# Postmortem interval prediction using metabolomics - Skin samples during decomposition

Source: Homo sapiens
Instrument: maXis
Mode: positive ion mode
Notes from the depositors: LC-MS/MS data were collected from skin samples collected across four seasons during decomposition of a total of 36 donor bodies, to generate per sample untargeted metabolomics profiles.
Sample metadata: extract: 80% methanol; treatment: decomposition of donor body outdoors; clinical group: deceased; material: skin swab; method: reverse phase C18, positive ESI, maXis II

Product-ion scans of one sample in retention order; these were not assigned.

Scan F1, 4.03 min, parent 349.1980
| m/z | rel. int. |
|---|---|
| 119.0368 | 59 |
| 187.1176 | 95 |
| 189.1113 | 60 |
| 293.2088 | 85 |
| 295.2375 | 62 |
| 313.1870 | 78 |
| 331.1881 | 63 |
| 333.2500 | 60 |
| 334.2318 | 67 |
| 349.1963 | 999 |

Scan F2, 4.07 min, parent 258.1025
| m/z | rel. int. |
|---|---|
| 105.0301 | 278 |
| 161.9969 | 241 |
| 163.0781 | 999 |
| 164.0504 | 300 |
| 164.0803 | 489 |
| 181.0893 | 250 |
| 197.0088 | 312 |
| 215.0262 | 483 |
| 240.1347 | 990 |
| 240.2341 | 208 |

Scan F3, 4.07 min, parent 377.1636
| m/z | rel. int. |
|---|---|
| 160.1021 | 644 |
| 236.2027 | 518 |
| 277.1888 | 496 |
| 289.2354 | 547 |
| 303.2504 | 555 |
| 308.2280 | 733 |
| 313.0978 | 777 |
| 374.2645 | 525 |
| 375.2597 | 999 |
| 375.2884 | 658 |

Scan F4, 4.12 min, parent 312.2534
| m/z | rel. int. |
|---|---|
| 126.0917 | 832 |
| 173.1188 | 409 |
| 189.1058 | 380 |
| 195.1321 | 351 |
| 212.1691 | 487 |
| 275.1997 | 636 |
| 277.2044 | 673 |
| 293.2022 | 766 |
| 295.2232 | 999 |
| 296.2284 | 345 |

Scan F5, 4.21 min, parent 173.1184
| m/z | rel. int. |
|---|---|
| 95.0876 | 106 |
| 102.0932 | 138 |
| 108.0940 | 112 |
| 109.1041 | 263 |
| 112.1046 | 94 |
| 120.0956 | 92 |
| 127.0790 | 120 |
| 128.1160 | 106 |
| 155.1026 | 252 |
| 173.1200 | 999 |

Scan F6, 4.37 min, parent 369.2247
| m/z | rel. int. |
|---|---|
| 209.1155 | 208 |
| 236.1312 | 132 |
| 245.1417 | 63 |
| 259.1985 | 59 |
| 277.2175 | 234 |
| 281.1389 | 126 |
| 351.2475 | 172 |
| 352.2255 | 54 |
| 367.2094 | 361 |
| 369.2234 | 999 |

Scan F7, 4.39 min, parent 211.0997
| m/z | rel. int. |
|---|---|
| 105.0375 | 191 |
| 105.0758 | 74 |
| 109.0995 | 75 |
| 119.0855 | 112 |
| 133.0970 | 73 |
| 149.0602 | 999 |
| 150.0612 | 144 |
| 170.0548 | 66 |
| 175.1103 | 81 |
| 193.1237 | 699 |

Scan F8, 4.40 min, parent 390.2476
| m/z | rel. int. |
|---|---|
| 97.0607 | 654 |
| 115.0888 | 546 |
| 125.0978 | 733 |
| 151.1183 | 877 |
| 243.1054 | 999 |
| 270.2144 | 704 |
| 337.2256 | 546 |
| 356.2164 | 546 |
| 374.2050 | 603 |
| 388.2784 | 647 |

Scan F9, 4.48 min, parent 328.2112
| m/z | rel. int. |
|---|---|
| 157.1194 | 379 |
| 158.1162 | 999 |
| 160.0795 | 246 |
| 193.1299 | 266 |
| 211.1400 | 330 |
| 212.1432 | 352 |
| 275.1995 | 391 |
| 293.2088 | 785 |
| 310.1976 | 445 |
| 311.2190 | 704 |

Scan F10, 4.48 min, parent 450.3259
| m/z | rel. int. |
|---|---|
| 164.1092 | 161 |
| 278.1475 | 103 |
| 311.2122 | 131 |
| 318.1791 | 156 |
| 336.2164 | 103 |
| 359.7177 | 116 |
| 448.2625 | 231 |
| 448.3094 | 175 |
| 448.3251 | 179 |
| 450.3315 | 999 |

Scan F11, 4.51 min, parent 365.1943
| m/z | rel. int. |
|---|---|
| 195.1014 | 198 |
| 205.0881 | 123 |
| 263.1255 | 126 |
| 290.1373 | 76 |
| 319.1510 | 82 |
| 347.1920 | 87 |
| 349.2044 | 90 |
| 363.1692 | 131 |
| 363.2576 | 120 |
| 365.1937 | 999 |

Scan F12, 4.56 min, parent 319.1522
| m/z | rel. int. |
|---|---|
| 91.0553 | 48 |
| 107.0822 | 40 |
| 150.0530 | 46 |
| 166.0558 | 40 |
| 197.1122 | 47 |
| 199.1080 | 43 |
| 243.1662 | 44 |
| 291.2201 | 42 |
| 301.2328 | 43 |
| 319.1537 | 999 |

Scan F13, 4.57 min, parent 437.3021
| m/z | rel. int. |
|---|---|
| 123.0551 | 107 |
| 141.0666 | 81 |
| 193.1010 | 51 |
| 260.1706 | 35 |
| 419.3221 | 42 |
| 420.2325 | 33 |
| 420.2821 | 37 |
| 435.2730 | 167 |
| 435.3239 | 116 |
| 437.3036 | 999 |

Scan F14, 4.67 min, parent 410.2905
| m/z | rel. int. |
|---|---|
| 93.0721 | 245 |
| 116.0717 | 999 |
| 259.2078 | 178 |
| 277.2150 | 547 |
| 295.2250 | 515 |
| 391.2932 | 192 |
| 391.3252 | 231 |
| 393.2847 | 166 |
| 408.2065 | 210 |
| 408.2475 | 280 |

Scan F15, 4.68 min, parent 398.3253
| m/z | rel. int. |
|---|---|
| 139.1100 | 90 |
| 170.1940 | 154 |
| 212.2050 | 134 |
| 214.2156 | 138 |
| 284.2226 | 405 |
| 293.2166 | 110 |
| 311.2323 | 90 |
| 396.2383 | 103 |
| 396.2679 | 99 |
| 398.3254 | 999 |

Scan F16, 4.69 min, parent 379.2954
| m/z | rel. int. |
|---|---|
| 148.0561 | 77 |
| 192.1795 | 98 |
| 209.2031 | 123 |
| 263.2162 | 144 |
| 264.1957 | 69 |
| 361.2865 | 136 |
| 363.2623 | 77 |
| 363.3361 | 510 |
| 377.2140 | 93 |
| 379.2926 | 999 |

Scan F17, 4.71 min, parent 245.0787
| m/z | rel. int. |
|---|---|
| 81.0715 | 237 |
| 116.1079 | 180 |
| 135.1198 | 164 |
| 146.1201 | 999 |
| 147.1169 | 164 |
| 176.9268 | 202 |
| 181.1098 | 177 |
| 198.2218 | 237 |
| 210.1631 | 234 |
| 226.2188 | 543 |

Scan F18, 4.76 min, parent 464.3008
| m/z | rel. int. |
|---|---|
| 169.0692 | 151 |
| 170.0852 | 316 |
| 277.2152 | 180 |
| 279.2282 | 211 |
| 414.2731 | 145 |
| 432.2206 | 157 |
| 432.2746 | 999 |
| 433.2787 | 344 |
| 462.2550 | 164 |
| 462.3084 | 236 |

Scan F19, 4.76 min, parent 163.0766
| m/z | rel. int. |
|---|---|
| 105.0354 | 253 |
| 105.0650 | 52 |
| 106.0385 | 73 |
| 121.0717 | 50 |
| 121.1011 | 133 |
| 163.0791 | 999 |

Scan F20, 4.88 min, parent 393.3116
| m/z | rel. int. |
|---|---|
| 100.1144 | 89 |
| 206.1853 | 62 |
| 223.2116 | 147 |
| 224.1968 | 72 |
| 229.1466 | 87 |
| 374.3120 | 62 |
| 375.2667 | 78 |
| 375.3082 | 140 |
| 391.2335 | 64 |
| 393.3101 | 999 |

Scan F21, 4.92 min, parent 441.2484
| m/z | rel. int. |
|---|---|
| 148.0675 | 299 |
| 233.0739 | 616 |
| 269.1212 | 379 |
| 293.1732 | 312 |
| 293.2123 | 279 |
| 422.2596 | 571 |
| 439.2396 | 783 |
| 439.2901 | 361 |
| 439.3417 | 308 |
| 441.2476 | 999 |

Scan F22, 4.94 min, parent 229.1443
| m/z | rel. int. |
|---|---|
| 91.0565 | 30 |
| 109.1048 | 75 |
| 133.1022 | 36 |
| 149.0686 | 37 |
| 152.1166 | 43 |
| 155.1089 | 33 |
| 173.1158 | 106 |
| 174.1197 | 30 |
| 211.1027 | 45 |
| 229.1459 | 999 |

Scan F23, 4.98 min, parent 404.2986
| m/z | rel. int. |
|---|---|
| 123.1166 | 506 |
| 148.0595 | 440 |
| 175.1356 | 489 |
| 229.1460 | 650 |
| 259.2117 | 518 |
| 269.1759 | 876 |
| 277.2094 | 732 |
| 295.2253 | 999 |
| 351.2596 | 654 |
| 402.2059 | 436 |

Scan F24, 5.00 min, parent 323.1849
| m/z | rel. int. |
|---|---|
| 107.0519 | 784 |
| 109.1023 | 801 |
| 125.0928 | 568 |
| 131.0867 | 664 |
| 175.0811 | 704 |
| 265.1976 | 466 |
| 287.1577 | 534 |
| 295.2344 | 460 |
| 306.1967 | 999 |
| 307.1959 | 642 |

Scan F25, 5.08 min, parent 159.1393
| m/z | rel. int. |
|---|---|
| 89.0548 | 608 |
| 95.0816 | 177 |
| 97.0672 | 86 |
| 103.0690 | 999 |
| 113.0912 | 206 |
| 117.0755 | 210 |
| 121.0860 | 345 |
| 141.1322 | 206 |

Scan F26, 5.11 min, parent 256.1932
| m/z | rel. int. |
|---|---|
| 99.0865 | 241 |
| 143.1107 | 443 |
| 158.0864 | 187 |
| 158.1146 | 999 |
| 159.1211 | 312 |
| 164.0892 | 215 |
| 228.1199 | 189 |
| 237.1231 | 189 |
| 239.1383 | 173 |
| 256.1964 | 288 |

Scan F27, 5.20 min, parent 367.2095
| m/z | rel. int. |
|---|---|
| 195.0976 | 153 |
| 211.0960 | 232 |
| 223.0945 | 135 |
| 249.1132 | 68 |
| 365.1366 | 326 |
| 365.1995 | 84 |
| 365.2351 | 87 |
| 365.2803 | 56 |
| 365.3168 | 66 |
| 367.2122 | 999 |

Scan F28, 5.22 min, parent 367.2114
| m/z | rel. int. |
|---|---|
| 177.0881 | 119 |
| 195.1002 | 999 |
| 196.0961 | 123 |
| 227.1286 | 114 |
| 293.2117 | 151 |
| 365.0919 | 170 |
| 365.1365 | 930 |
| 365.1935 | 253 |
| 365.2373 | 146 |
| 365.3078 | 313 |

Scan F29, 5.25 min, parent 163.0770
| m/z | rel. int. |
|---|---|
| 82.9111 | 112 |
| 105.0328 | 999 |
| 105.0679 | 467 |
| 105.8638 | 124 |
| 122.0990 | 508 |

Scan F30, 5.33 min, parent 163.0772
| m/z | rel. int. |
|---|---|
| 91.0401 | 106 |
| 103.0897 | 110 |
| 104.9733 | 56 |
| 105.0364 | 636 |
| 105.0757 | 93 |
| 106.0380 | 67 |
| 107.0492 | 108 |
| 119.0827 | 77 |
| 163.0753 | 999 |

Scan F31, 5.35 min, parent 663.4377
| m/z | rel. int. |
|---|---|
| 207.1023 | 59 |
| 335.2191 | 999 |
| 336.2215 | 206 |
| 337.1037 | 58 |
| 349.1996 | 279 |
| 350.2022 | 56 |
| 351.2137 | 432 |
| 352.2152 | 108 |
| 353.2114 | 60 |
| 369.1976 | 82 |

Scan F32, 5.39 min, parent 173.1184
| m/z | rel. int. |
|---|---|
| 93.0671 | 60 |
| 95.0782 | 55 |
| 109.0627 | 44 |
| 109.0841 | 41 |
| 109.1044 | 152 |
| 119.0792 | 29 |
| 134.8926 | 18 |
| 155.1099 | 307 |
| 156.0891 | 29 |
| 173.1195 | 999 |

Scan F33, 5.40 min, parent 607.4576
| m/z | rel. int. |
|---|---|
| 173.1199 | 219 |
| 189.1126 | 237 |
| 195.1406 | 420 |
| 277.2177 | 854 |
| 278.2228 | 215 |
| 295.2282 | 999 |
| 296.2296 | 215 |
| 297.2226 | 290 |
| 297.2492 | 166 |
| 335.2154 | 397 |

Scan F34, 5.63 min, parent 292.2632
| m/z | rel. int. |
|---|---|
| 95.0528 | 300 |
| 95.0884 | 255 |
| 119.0833 | 143 |
| 163.1126 | 207 |
| 170.1169 | 183 |
| 223.1299 | 519 |
| 261.2264 | 132 |
| 275.2035 | 626 |
| 277.2196 | 483 |
| 292.2624 | 999 |

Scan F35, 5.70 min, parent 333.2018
| m/z | rel. int. |
|---|---|
| 105.0335 | 28 |
| 149.0621 | 211 |
| 150.0604 | 26 |
| 214.9779 | 21 |
| 271.2020 | 24 |
| 296.7505 | 18 |
| 315.2044 | 27 |
| 331.1578 | 22 |
| 331.2008 | 21 |
| 333.2016 | 999 |

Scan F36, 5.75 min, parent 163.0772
| m/z | rel. int. |
|---|---|
| 105.0341 | 276 |
| 106.0410 | 83 |
| 119.0494 | 17 |
| 131.9796 | 44 |
| 163.0751 | 999 |

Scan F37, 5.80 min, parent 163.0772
| m/z | rel. int. |
|---|---|
| 105.0349 | 245 |
| 105.1328 | 51 |
| 163.0756 | 999 |

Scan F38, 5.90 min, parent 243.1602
| m/z | rel. int. |
|---|---|
| 95.0835 | 27 |
| 109.1031 | 45 |
| 123.1189 | 52 |
| 133.0799 | 15 |
| 133.1024 | 16 |
| 165.1701 | 30 |
| 169.1273 | 31 |
| 183.1755 | 218 |
| 187.1328 | 67 |
| 243.1599 | 999 |

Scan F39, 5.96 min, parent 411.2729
| m/z | rel. int. |
|---|---|
| 156.0427 | 65 |
| 169.0459 | 247 |
| 224.2015 | 224 |
| 225.2055 | 50 |
| 241.1025 | 62 |
| 255.1199 | 124 |
| 281.1343 | 89 |
| 295.1572 | 49 |
| 393.2634 | 59 |
| 411.2692 | 999 |

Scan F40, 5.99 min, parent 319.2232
| m/z | rel. int. |
|---|---|
| 105.0754 | 48 |
| 150.0444 | 41 |
| 279.2346 | 51 |
| 301.1823 | 45 |
| 301.1991 | 48 |
| 302.2232 | 44 |
| 303.2169 | 48 |
| 317.1932 | 63 |
| 317.2167 | 131 |
| 319.2215 | 999 |

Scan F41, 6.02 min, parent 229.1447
| m/z | rel. int. |
|---|---|
| 106.0733 | 92 |
| 109.1048 | 200 |
| 141.0019 | 99 |
| 150.0613 | 95 |
| 155.0635 | 81 |
| 158.1554 | 107 |
| 172.1697 | 98 |
| 173.1050 | 223 |
| 193.1208 | 134 |
| 229.1465 | 999 |

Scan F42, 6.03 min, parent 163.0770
| m/z | rel. int. |
|---|---|
| 95.0784 | 147 |
| 96.0894 | 139 |
| 105.0364 | 285 |
| 135.1199 | 226 |
| 145.0638 | 100 |
| 163.0800 | 999 |

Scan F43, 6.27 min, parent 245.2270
| m/z | rel. int. |
|---|---|
| 75.9212 | 46 |
| 135.1252 | 299 |
| 147.1181 | 307 |
| 148.1222 | 191 |
| 161.1262 | 207 |
| 175.1385 | 145 |
| 231.0820 | 203 |
| 245.2261 | 999 |

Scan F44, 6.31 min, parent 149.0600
| m/z | rel. int. |
|---|---|
| 91.0569 | 86 |
| 105.0255 | 192 |
| 105.0658 | 128 |
| 149.0623 | 999 |

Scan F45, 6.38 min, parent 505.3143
| m/z | rel. int. |
|---|---|
| 133.0857 | 27 |
| 149.0591 | 29 |
| 177.1142 | 50 |
| 193.1126 | 22 |
| 211.0550 | 31 |
| 211.0946 | 161 |
| 228.2268 | 62 |
| 317.2083 | 85 |
| 503.3367 | 35 |
| 505.3144 | 999 |

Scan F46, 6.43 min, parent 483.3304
| m/z | rel. int. |
|---|---|
| 125.0981 | 269 |
| 189.1132 | 999 |
| 195.1391 | 944 |
| 213.1485 | 642 |
| 277.2178 | 339 |
| 293.2168 | 348 |
| 295.2225 | 350 |
| 365.2315 | 420 |
| 468.3300 | 275 |
| 483.3375 | 193 |

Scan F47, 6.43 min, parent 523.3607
| m/z | rel. int. |
|---|---|
| 177.1072 | 182 |
| 227.1037 | 221 |
| 227.1319 | 506 |
| 245.1411 | 999 |
| 261.2225 | 419 |
| 279.2357 | 383 |
| 335.2572 | 291 |
| 505.3535 | 383 |
| 521.3089 | 416 |
| 521.3575 | 385 |

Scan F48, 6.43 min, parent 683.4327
| m/z | rel. int. |
|---|---|
| 148.0602 | 52 |
| 277.2225 | 45 |
| 319.2264 | 144 |
| 365.1367 | 52 |
| 384.2766 | 59 |
| 386.2888 | 297 |
| 387.2976 | 147 |
| 389.2298 | 310 |
| 391.2450 | 270 |
| 683.4340 | 999 |

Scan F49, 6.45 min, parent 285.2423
| m/z | rel. int. |
|---|---|
| 103.0654 | 754 |
| 125.1353 | 554 |
| 153.1556 | 654 |
| 157.1245 | 609 |
| 193.1410 | 590 |
| 211.2111 | 636 |
| 247.1991 | 636 |
| 249.2291 | 999 |
| 266.2582 | 808 |
| 269.2050 | 563 |

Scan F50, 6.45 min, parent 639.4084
| m/z | rel. int. |
|---|---|
| 177.1147 | 78 |
| 209.1187 | 79 |
| 236.1495 | 83 |
| 277.2138 | 122 |
| 293.2050 | 180 |
| 295.2287 | 72 |
| 341.2696 | 89 |
| 343.2212 | 181 |
| 637.4544 | 72 |
| 639.4071 | 999 |

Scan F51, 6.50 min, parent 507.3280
| m/z | rel. int. |
|---|---|
| 123.0778 | 67 |
| 177.1131 | 97 |
| 207.0944 | 49 |
| 225.2107 | 36 |
| 319.2251 | 55 |
| 320.2265 | 49 |
| 504.2933 | 57 |
| 504.4251 | 53 |
| 505.3240 | 122 |
| 507.3302 | 999 |

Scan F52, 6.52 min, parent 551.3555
| m/z | rel. int. |
|---|---|
| 133.0878 | 299 |
| 177.1061 | 138 |
| 222.1526 | 94 |
| 239.2110 | 187 |
| 272.2250 | 101 |
| 321.1609 | 139 |
| 371.2288 | 311 |
| 548.3286 | 97 |
| 549.3582 | 232 |
| 551.3546 | 999 |

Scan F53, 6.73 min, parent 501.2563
| m/z | rel. int. |
|---|---|
| 100.0872 | 72 |
| 121.0600 | 63 |
| 215.0500 | 126 |
| 303.2209 | 80 |
| 371.1250 | 77 |
| 445.2020 | 179 |
| 458.3249 | 71 |
| 481.3414 | 78 |
| 483.3173 | 89 |
| 501.2572 | 999 |

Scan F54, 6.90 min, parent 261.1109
| m/z | rel. int. |
|---|---|
| 94.0773 | 41 |
| 97.1058 | 25 |
| 123.1170 | 26 |
| 165.1699 | 48 |
| 178.1226 | 29 |
| 181.1595 | 24 |
| 221.1372 | 24 |
| 243.2052 | 27 |
| 245.2313 | 100 |
| 261.1101 | 999 |

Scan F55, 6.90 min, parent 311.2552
| m/z | rel. int. |
|---|---|
| 167.0969 | 148 |
| 189.1150 | 123 |
| 203.1358 | 88 |
| 204.1321 | 85 |
| 259.2030 | 105 |
| 277.2072 | 109 |
| 277.2267 | 96 |
| 278.2220 | 155 |
| 293.2445 | 169 |
| 311.2531 | 999 |

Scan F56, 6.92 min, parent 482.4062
| m/z | rel. int. |
|---|---|
| 99.1231 | 193 |
| 133.0902 | 277 |
| 143.1105 | 195 |
| 177.1123 | 568 |
| 283.1746 | 205 |
| 465.3022 | 219 |
| 465.3773 | 999 |
| 466.3723 | 287 |
| 480.3135 | 217 |
| 480.4067 | 272 |

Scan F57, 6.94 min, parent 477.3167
| m/z | rel. int. |
|---|---|
| 183.0958 | 111 |
| 247.1324 | 680 |
| 248.1334 | 56 |
| 317.2031 | 98 |
| 318.2023 | 57 |
| 319.2191 | 43 |
| 335.2181 | 999 |
| 336.2241 | 183 |
| 417.3007 | 63 |
| 477.3173 | 868 |

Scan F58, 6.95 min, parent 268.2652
| m/z | rel. int. |
|---|---|
| 95.0885 | 727 |
| 97.0627 | 467 |
| 97.0978 | 445 |
| 155.1072 | 402 |
| 172.1250 | 440 |
| 198.1824 | 347 |
| 229.2174 | 402 |
| 233.1874 | 369 |
| 233.2357 | 369 |
| 251.2245 | 999 |

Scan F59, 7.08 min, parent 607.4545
| m/z | rel. int. |
|---|---|
| 189.1073 | 169 |
| 277.2165 | 742 |
| 293.2084 | 220 |
| 295.2268 | 999 |
| 296.2331 | 137 |
| 489.3631 | 141 |
| 589.4449 | 148 |
| 590.4410 | 115 |
| 605.4045 | 141 |
| 607.4501 | 216 |

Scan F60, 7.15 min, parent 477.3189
| m/z | rel. int. |
|---|---|
| 123.0774 | 74 |
| 143.1082 | 78 |
| 167.0682 | 80 |
| 183.0996 | 183 |
| 221.1159 | 999 |
| 247.1318 | 114 |
| 319.2238 | 100 |
| 335.2193 | 452 |
| 337.2336 | 107 |
| 477.3180 | 512 |

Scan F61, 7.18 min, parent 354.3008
| m/z | rel. int. |
|---|---|
| 90.0469 | 885 |
| 107.0850 | 474 |
| 123.1225 | 588 |
| 213.1421 | 620 |
| 245.2227 | 873 |
| 261.2256 | 595 |
| 263.2338 | 999 |
| 266.2715 | 563 |
| 335.2647 | 576 |
| 352.3856 | 519 |

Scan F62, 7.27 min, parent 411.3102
| m/z | rel. int. |
|---|---|
| 93.0733 | 497 |
| 130.0557 | 679 |
| 177.1255 | 919 |
| 178.1293 | 529 |
| 195.1385 | 999 |
| 240.1654 | 491 |
| 277.2195 | 871 |
| 409.2278 | 523 |
| 409.2646 | 534 |
| 411.3056 | 865 |

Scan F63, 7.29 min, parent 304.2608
| m/z | rel. int. |
|---|---|
| 95.0816 | 181 |
| 113.1369 | 186 |
| 121.1102 | 170 |
| 133.1050 | 167 |
| 162.1317 | 183 |
| 163.0980 | 170 |
| 178.1287 | 189 |
| 191.1562 | 203 |
| 221.1619 | 230 |
| 304.2564 | 999 |

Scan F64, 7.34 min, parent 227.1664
| m/z | rel. int. |
|---|---|
| 93.0743 | 294 |
| 95.0880 | 202 |
| 99.0406 | 285 |
| 109.1043 | 521 |
| 123.0451 | 236 |
| 147.1218 | 366 |
| 189.1708 | 236 |
| 191.1442 | 199 |
| 209.1504 | 921 |
| 227.1657 | 999 |

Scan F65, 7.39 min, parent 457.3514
| m/z | rel. int. |
|---|---|
| 95.0874 | 57 |
| 109.1021 | 64 |
| 173.1173 | 74 |
| 173.1345 | 95 |
| 175.1122 | 60 |
| 189.1244 | 56 |
| 285.2483 | 70 |
| 337.2085 | 59 |
| 455.3375 | 67 |
| 457.3508 | 999 |

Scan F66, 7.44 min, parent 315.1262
| m/z | rel. int. |
|---|---|
| 105.0330 | 165 |
| 149.0607 | 999 |
| 150.0662 | 158 |
| 173.1145 | 83 |
| 223.1954 | 75 |
| 238.2288 | 106 |
| 295.2258 | 79 |
| 295.2719 | 99 |
| 296.2686 | 72 |
| 313.2711 | 130 |

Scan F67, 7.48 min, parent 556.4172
| m/z | rel. int. |
|---|---|
| 109.1043 | 86 |
| 209.1539 | 343 |
| 227.1650 | 999 |
| 228.1701 | 225 |
| 242.2177 | 107 |
| 277.2152 | 77 |
| 295.2252 | 100 |
| 537.3779 | 138 |
| 538.3969 | 73 |
| 554.3568 | 81 |

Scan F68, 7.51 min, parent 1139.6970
| m/z | rel. int. |
|---|---|
| 207.1089 | 65 |
| 207.1329 | 63 |
| 249.1474 | 122 |
| 251.1270 | 73 |
| 267.1618 | 214 |
| 335.2140 | 54 |
| 561.3732 | 999 |
| 562.3818 | 413 |
| 601.3156 | 436 |
| 602.3201 | 178 |

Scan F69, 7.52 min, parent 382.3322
| m/z | rel. int. |
|---|---|
| 116.0725 | 148 |
| 118.0889 | 999 |
| 119.0904 | 139 |
| 247.2394 | 76 |
| 291.2741 | 92 |
| 336.3260 | 197 |
| 363.1728 | 73 |
| 364.3182 | 218 |
| 380.2593 | 65 |
| 380.3141 | 149 |

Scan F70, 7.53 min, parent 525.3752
| m/z | rel. int. |
|---|---|
| 215.1321 | 302 |
| 227.1279 | 670 |
| 245.1331 | 445 |
| 277.2189 | 290 |
| 337.2851 | 495 |
| 505.3554 | 319 |
| 507.3708 | 999 |
| 508.3985 | 491 |
| 522.3467 | 319 |
| 523.3651 | 338 |

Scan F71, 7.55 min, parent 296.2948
| m/z | rel. int. |
|---|---|
| 107.0857 | 58 |
| 166.1326 | 96 |
| 179.1441 | 92 |
| 183.1345 | 64 |
| 189.1086 | 86 |
| 248.2381 | 60 |
| 277.2164 | 247 |
| 278.2246 | 71 |
| 279.2395 | 91 |
| 296.2965 | 999 |

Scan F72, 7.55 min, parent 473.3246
| m/z | rel. int. |
|---|---|
| 195.0998 | 999 |
| 196.1048 | 255 |
| 233.0610 | 155 |
| 262.1063 | 166 |
| 263.2197 | 198 |
| 301.2186 | 259 |
| 455.3489 | 191 |
| 455.3958 | 193 |
| 471.3403 | 240 |
| 473.3317 | 249 |

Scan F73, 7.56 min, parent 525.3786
| m/z | rel. int. |
|---|---|
| 171.1013 | 212 |
| 189.1128 | 247 |
| 227.1264 | 994 |
| 245.1273 | 450 |
| 245.1424 | 553 |
| 337.2476 | 233 |
| 337.2796 | 330 |
| 507.3716 | 999 |
| 508.3794 | 489 |
| 525.3785 | 312 |

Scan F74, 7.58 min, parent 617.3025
| m/z | rel. int. |
|---|---|
| 259.0305 | 61 |
| 269.1397 | 170 |
| 275.0340 | 59 |
| 315.0942 | 163 |
| 337.2495 | 77 |
| 389.1709 | 65 |
| 405.1704 | 50 |
| 561.2310 | 68 |
| 615.4245 | 81 |
| 617.3037 | 999 |

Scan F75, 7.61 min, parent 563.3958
| m/z | rel. int. |
|---|---|
| 207.0984 | 392 |
| 207.1361 | 939 |
| 249.1454 | 569 |
| 251.1261 | 427 |
| 267.1230 | 175 |
| 267.1566 | 639 |
| 268.1614 | 183 |
| 298.1394 | 695 |
| 561.3726 | 999 |
| 563.3966 | 721 |

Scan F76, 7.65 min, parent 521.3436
| m/z | rel. int. |
|---|---|
| 95.0888 | 194 |
| 208.1651 | 646 |
| 209.1670 | 194 |
| 224.1697 | 230 |
| 226.1880 | 273 |
| 277.2090 | 287 |
| 506.3772 | 265 |
| 519.3222 | 207 |
| 519.3575 | 198 |
| 521.3492 | 999 |

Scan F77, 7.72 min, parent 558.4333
| m/z | rel. int. |
|---|---|
| 209.1518 | 290 |
| 227.1640 | 999 |
| 228.1673 | 173 |
| 242.1998 | 61 |
| 249.0986 | 96 |
| 249.1443 | 67 |
| 298.1318 | 64 |
| 313.2766 | 108 |
| 556.4028 | 98 |
| 558.4288 | 117 |

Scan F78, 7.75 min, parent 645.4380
| m/z | rel. int. |
|---|---|
| 165.0935 | 360 |
| 179.1438 | 348 |
| 247.1311 | 276 |
| 277.2196 | 639 |
| 285.2583 | 291 |
| 625.4279 | 383 |
| 628.4500 | 425 |
| 643.4059 | 456 |
| 643.4677 | 276 |
| 645.4377 | 999 |

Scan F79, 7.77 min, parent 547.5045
| m/z | rel. int. |
|---|---|
| 95.0891 | 250 |
| 265.2303 | 242 |
| 265.2581 | 264 |
| 309.2835 | 242 |
| 529.4650 | 385 |
| 529.5037 | 999 |
| 530.5034 | 300 |
| 545.3461 | 386 |
| 545.3848 | 460 |
| 547.5047 | 630 |

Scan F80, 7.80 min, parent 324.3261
| m/z | rel. int. |
|---|---|
| 88.1148 | 35 |
| 139.1197 | 19 |
| 156.1432 | 31 |
| 170.1547 | 30 |
| 184.1717 | 43 |
| 265.2485 | 67 |
| 283.2661 | 42 |
| 284.2954 | 127 |
| 285.2929 | 23 |
| 324.3264 | 999 |

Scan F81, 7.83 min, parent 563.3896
| m/z | rel. int. |
|---|---|
| 207.1014 | 394 |
| 207.1348 | 999 |
| 208.1355 | 278 |
| 249.1515 | 234 |
| 251.1279 | 320 |
| 265.2530 | 548 |
| 267.1538 | 350 |
| 283.2636 | 504 |
| 298.1408 | 438 |
| 563.3931 | 872 |

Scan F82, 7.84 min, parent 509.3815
| m/z | rel. int. |
|---|---|
| 126.1038 | 127 |
| 189.1151 | 247 |
| 195.1466 | 128 |
| 196.1743 | 251 |
| 227.1234 | 136 |
| 277.2134 | 190 |
| 337.2560 | 138 |
| 393.3452 | 146 |
| 507.3473 | 143 |
| 509.3740 | 999 |

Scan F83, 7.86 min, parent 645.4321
| m/z | rel. int. |
|---|---|
| 249.1481 | 150 |
| 291.1807 | 225 |
| 292.2075 | 88 |
| 333.2040 | 459 |
| 335.1732 | 150 |
| 351.2167 | 310 |
| 351.2542 | 75 |
| 352.2162 | 97 |
| 643.4536 | 94 |
| 645.4332 | 999 |

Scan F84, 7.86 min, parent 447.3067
| m/z | rel. int. |
|---|---|
| 120.0820 | 42 |
| 167.0727 | 44 |
| 303.1789 | 53 |
| 303.2289 | 999 |
| 304.2365 | 108 |
| 315.0889 | 48 |
| 367.3183 | 40 |
| 389.1346 | 65 |
| 445.1771 | 46 |
| 445.2310 | 160 |

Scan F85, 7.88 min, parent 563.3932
| m/z | rel. int. |
|---|---|
| 165.0933 | 222 |
| 207.1085 | 340 |
| 207.1381 | 999 |
| 249.1505 | 217 |
| 251.1277 | 420 |
| 265.2591 | 243 |
| 267.1627 | 284 |
| 298.1406 | 494 |
| 409.2625 | 190 |
| 563.3977 | 802 |

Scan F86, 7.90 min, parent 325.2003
| m/z | rel. int. |
|---|---|
| 94.0775 | 72 |
| 127.1443 | 77 |
| 139.1216 | 77 |
| 163.1200 | 99 |
| 225.1790 | 93 |
| 265.2497 | 217 |
| 284.2321 | 106 |
| 284.2917 | 98 |
| 289.2003 | 75 |
| 325.2013 | 999 |

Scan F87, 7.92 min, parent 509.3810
| m/z | rel. int. |
|---|---|
| 97.1029 | 201 |
| 107.0868 | 194 |
| 125.0947 | 225 |
| 196.1697 | 414 |
| 235.1312 | 211 |
| 251.2276 | 194 |
| 263.2116 | 186 |
| 279.2374 | 350 |
| 507.3279 | 257 |
| 509.3772 | 999 |

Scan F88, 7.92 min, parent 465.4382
| m/z | rel. int. |
|---|---|
| 174.1520 | 360 |
| 184.1721 | 733 |
| 201.1792 | 484 |
| 277.1912 | 644 |
| 367.3456 | 999 |
| 368.3764 | 533 |
| 427.3583 | 346 |
| 445.3503 | 444 |
| 446.3605 | 586 |
| 463.3605 | 515 |

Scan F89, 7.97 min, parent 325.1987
| m/z | rel. int. |
|---|---|
| 125.0989 | 61 |
| 151.0971 | 63 |
| 170.1674 | 65 |
| 177.1532 | 58 |
| 184.1515 | 65 |
| 191.1834 | 62 |
| 265.2530 | 74 |
| 275.2580 | 94 |
| 284.2582 | 59 |
| 325.2000 | 999 |

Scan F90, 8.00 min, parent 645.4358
| m/z | rel. int. |
|---|---|
| 249.1514 | 201 |
| 291.1932 | 788 |
| 333.1757 | 188 |
| 333.2059 | 608 |
| 335.1855 | 175 |
| 351.2127 | 455 |
| 365.2793 | 140 |
| 629.4609 | 194 |
| 643.4307 | 165 |
| 645.4379 | 999 |

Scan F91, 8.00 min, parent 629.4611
| m/z | rel. int. |
|---|---|
| 221.1144 | 406 |
| 247.1330 | 999 |
| 261.1819 | 406 |
| 263.1121 | 484 |
| 279.2351 | 466 |
| 317.2121 | 463 |
| 333.2013 | 448 |
| 335.2206 | 468 |
| 611.4609 | 663 |
| 627.4113 | 466 |

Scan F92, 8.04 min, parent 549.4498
| m/z | rel. int. |
|---|---|
| 161.1316 | 245 |
| 189.1155 | 236 |
| 195.1385 | 524 |
| 237.2247 | 374 |
| 251.1669 | 244 |
| 277.2138 | 981 |
| 295.2269 | 999 |
| 529.3962 | 245 |
| 531.4280 | 317 |
| 549.4454 | 276 |

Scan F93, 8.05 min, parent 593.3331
| m/z | rel. int. |
|---|---|
| 173.1197 | 281 |
| 240.1911 | 380 |
| 277.2125 | 414 |
| 278.2144 | 307 |
| 279.2248 | 451 |
| 590.4346 | 914 |
| 591.4095 | 979 |
| 591.4543 | 545 |
| 591.5871 | 426 |
| 593.3398 | 999 |

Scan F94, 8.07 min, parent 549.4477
| m/z | rel. int. |
|---|---|
| 123.1210 | 288 |
| 173.1239 | 474 |
| 189.1139 | 259 |
| 236.1988 | 343 |
| 237.2128 | 265 |
| 277.2152 | 999 |
| 295.2317 | 883 |
| 529.3794 | 318 |
| 547.3840 | 360 |
| 549.4485 | 288 |

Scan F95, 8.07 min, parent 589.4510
| m/z | rel. int. |
|---|---|
| 277.2172 | 999 |
| 279.2360 | 310 |
| 291.1990 | 310 |
| 293.2182 | 270 |
| 295.2250 | 871 |
| 317.2121 | 279 |
| 381.3356 | 289 |
| 587.4260 | 390 |
| 587.4655 | 546 |
| 589.4562 | 778 |

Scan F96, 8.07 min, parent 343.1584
| m/z | rel. int. |
|---|---|
| 96.0949 | 152 |
| 105.0355 | 269 |
| 106.0404 | 95 |
| 163.0758 | 999 |
| 164.0703 | 181 |
| 191.1503 | 100 |
| 226.1483 | 102 |
| 235.2178 | 108 |
| 341.1050 | 104 |
| 341.2748 | 199 |

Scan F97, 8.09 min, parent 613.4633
| m/z | rel. int. |
|---|---|
| 165.1305 | 108 |
| 317.1736 | 77 |
| 317.2090 | 136 |
| 319.2163 | 156 |
| 335.2287 | 117 |
| 539.4551 | 96 |
| 595.4770 | 192 |
| 596.4626 | 132 |
| 611.4457 | 172 |
| 613.4687 | 999 |

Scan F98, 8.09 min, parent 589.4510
| m/z | rel. int. |
|---|---|
| 133.1073 | 236 |
| 189.1171 | 354 |
| 190.1154 | 240 |
| 259.2031 | 252 |
| 275.1949 | 250 |
| 277.2182 | 999 |
| 293.2198 | 216 |
| 295.2249 | 747 |
| 309.2041 | 216 |
| 587.4673 | 332 |

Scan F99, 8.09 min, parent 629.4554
| m/z | rel. int. |
|---|---|
| 221.1154 | 225 |
| 247.1385 | 364 |
| 317.2127 | 565 |
| 335.2183 | 296 |
| 541.3536 | 518 |
| 611.4283 | 419 |
| 611.4722 | 324 |
| 612.4429 | 331 |
| 627.4759 | 220 |
| 629.4531 | 999 |

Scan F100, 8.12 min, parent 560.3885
| m/z | rel. int. |
|---|---|
| 189.1098 | 88 |
| 246.1914 | 140 |
| 277.2202 | 87 |
| 279.2283 | 95 |
| 365.2985 | 94 |
| 383.3095 | 136 |
| 411.3020 | 999 |
| 412.2945 | 241 |
| 557.4656 | 116 |
| 560.3911 | 382 |

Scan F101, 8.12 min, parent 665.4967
| m/z | rel. int. |
|---|---|
| 227.1257 | 175 |
| 277.2209 | 139 |
| 367.2170 | 125 |
| 369.1676 | 132 |
| 383.2091 | 122 |
| 401.2238 | 203 |
| 663.4044 | 237 |
| 663.4728 | 719 |
| 663.5601 | 157 |
| 665.4965 | 999 |

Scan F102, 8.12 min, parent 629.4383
| m/z | rel. int. |
|---|---|
| 247.1275 | 408 |
| 277.2174 | 742 |
| 335.2243 | 319 |
| 351.2328 | 433 |
| 351.2534 | 479 |
| 541.3426 | 429 |
| 611.4677 | 773 |
| 612.4517 | 475 |
| 627.4539 | 531 |
| 629.4384 | 999 |

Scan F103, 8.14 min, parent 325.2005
| m/z | rel. int. |
|---|---|
| 155.1075 | 55 |
| 177.1313 | 81 |
| 213.1912 | 62 |
| 238.1842 | 77 |
| 243.1662 | 60 |
| 247.2449 | 69 |
| 260.1834 | 63 |
| 265.2674 | 83 |
| 269.2632 | 57 |
| 325.2014 | 999 |

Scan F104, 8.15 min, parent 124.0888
| m/z | rel. int. |
|---|---|
| 97.0710 | 111 |
| 124.0883 | 999 |

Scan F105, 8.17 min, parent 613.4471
| m/z | rel. int. |
|---|---|
| 163.1174 | 136 |
| 259.2025 | 159 |
| 277.2148 | 135 |
| 311.2212 | 158 |
| 317.2170 | 323 |
| 318.2071 | 140 |
| 335.2145 | 254 |
| 597.4501 | 151 |
| 611.4293 | 328 |
| 613.4506 | 999 |

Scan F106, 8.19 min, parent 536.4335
| m/z | rel. int. |
|---|---|
| 170.1181 | 293 |
| 170.1987 | 377 |
| 224.1986 | 999 |
| 242.2130 | 460 |
| 258.2035 | 371 |
| 277.2184 | 299 |
| 278.2296 | 402 |
| 279.2383 | 336 |
| 533.4172 | 539 |
| 534.4059 | 647 |

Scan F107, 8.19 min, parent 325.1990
| m/z | rel. int. |
|---|---|
| 89.0536 | 67 |
| 156.1827 | 71 |
| 256.2660 | 79 |
| 257.2742 | 87 |
| 267.2462 | 77 |
| 267.2711 | 120 |
| 285.2728 | 307 |
| 286.2792 | 95 |
| 303.2816 | 90 |
| 325.1993 | 999 |

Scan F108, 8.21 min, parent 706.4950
| m/z | rel. int. |
|---|---|
| 148.0596 | 647 |
| 189.1121 | 999 |
| 279.2223 | 481 |
| 361.1978 | 458 |
| 408.3091 | 416 |
| 412.2875 | 772 |
| 619.4104 | 574 |
| 703.4260 | 412 |
| 703.4713 | 444 |
| 703.5095 | 518 |

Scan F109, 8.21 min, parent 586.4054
| m/z | rel. int. |
|---|---|
| 151.1167 | 371 |
| 179.1411 | 273 |
| 189.1167 | 447 |
| 261.1108 | 329 |
| 277.1891 | 307 |
| 277.2208 | 999 |
| 295.2222 | 514 |
| 437.3124 | 940 |
| 438.2931 | 293 |
| 586.4121 | 352 |

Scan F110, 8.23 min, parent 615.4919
| m/z | rel. int. |
|---|---|
| 121.0997 | 319 |
| 159.1162 | 271 |
| 317.2085 | 434 |
| 318.2127 | 517 |
| 319.2294 | 421 |
| 335.2118 | 418 |
| 595.4376 | 310 |
| 612.2722 | 316 |
| 612.4247 | 999 |
| 613.4484 | 874 |

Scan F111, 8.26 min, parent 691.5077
| m/z | rel. int. |
|---|---|
| 279.2285 | 81 |
| 336.2209 | 104 |
| 340.2971 | 84 |
| 409.2416 | 120 |
| 409.2583 | 103 |
| 410.2656 | 150 |
| 671.3974 | 87 |
| 688.4718 | 120 |
| 689.5005 | 547 |
| 691.5098 | 999 |

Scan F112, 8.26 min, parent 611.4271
| m/z | rel. int. |
|---|---|
| 181.1210 | 75 |
| 238.0363 | 76 |
| 277.2191 | 171 |
| 281.2492 | 75 |
| 295.2205 | 151 |
| 317.2076 | 732 |
| 318.2109 | 184 |
| 608.4869 | 101 |
| 609.4241 | 137 |
| 611.4332 | 999 |

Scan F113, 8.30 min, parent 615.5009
| m/z | rel. int. |
|---|---|
| 135.1227 | 92 |
| 175.1556 | 63 |
| 317.2091 | 75 |
| 319.2193 | 61 |
| 353.3485 | 66 |
| 597.4916 | 95 |
| 612.4012 | 90 |
| 612.4401 | 101 |
| 613.4321 | 168 |
| 615.4935 | 999 |

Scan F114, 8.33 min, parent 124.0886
| m/z | rel. int. |
|---|---|
| 123.9661 | 59 |
| 124.0889 | 999 |

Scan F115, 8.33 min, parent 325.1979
| m/z | rel. int. |
|---|---|
| 108.8719 | 21 |
| 125.0758 | 35 |
| 208.1113 | 52 |
| 217.1783 | 70 |
| 256.2578 | 69 |
| 266.2313 | 69 |
| 266.2522 | 67 |
| 285.2908 | 77 |
| 306.2027 | 46 |
| 325.1969 | 999 |

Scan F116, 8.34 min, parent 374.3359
| m/z | rel. int. |
|---|---|
| 112.0748 | 117 |
| 123.1062 | 93 |
| 130.0469 | 110 |
| 149.0625 | 99 |
| 223.1312 | 157 |
| 239.2437 | 112 |
| 299.2402 | 108 |
| 356.2001 | 104 |
| 372.2039 | 97 |
| 374.3344 | 999 |

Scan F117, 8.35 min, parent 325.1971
| m/z | rel. int. |
|---|---|
| 135.1119 | 417 |
| 167.1192 | 478 |
| 181.1597 | 443 |
| 211.0710 | 999 |
| 217.1449 | 556 |
| 256.2678 | 443 |
| 257.2731 | 382 |
| 283.2671 | 582 |
| 291.1859 | 573 |
| 292.1893 | 408 |

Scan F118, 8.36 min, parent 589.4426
| m/z | rel. int. |
|---|---|
| 277.1704 | 178 |
| 277.2193 | 999 |
| 289.1802 | 368 |
| 293.1996 | 179 |
| 295.2268 | 823 |
| 307.1956 | 234 |
| 308.1870 | 162 |
| 335.2212 | 189 |
| 587.4163 | 223 |
| 589.4430 | 423 |
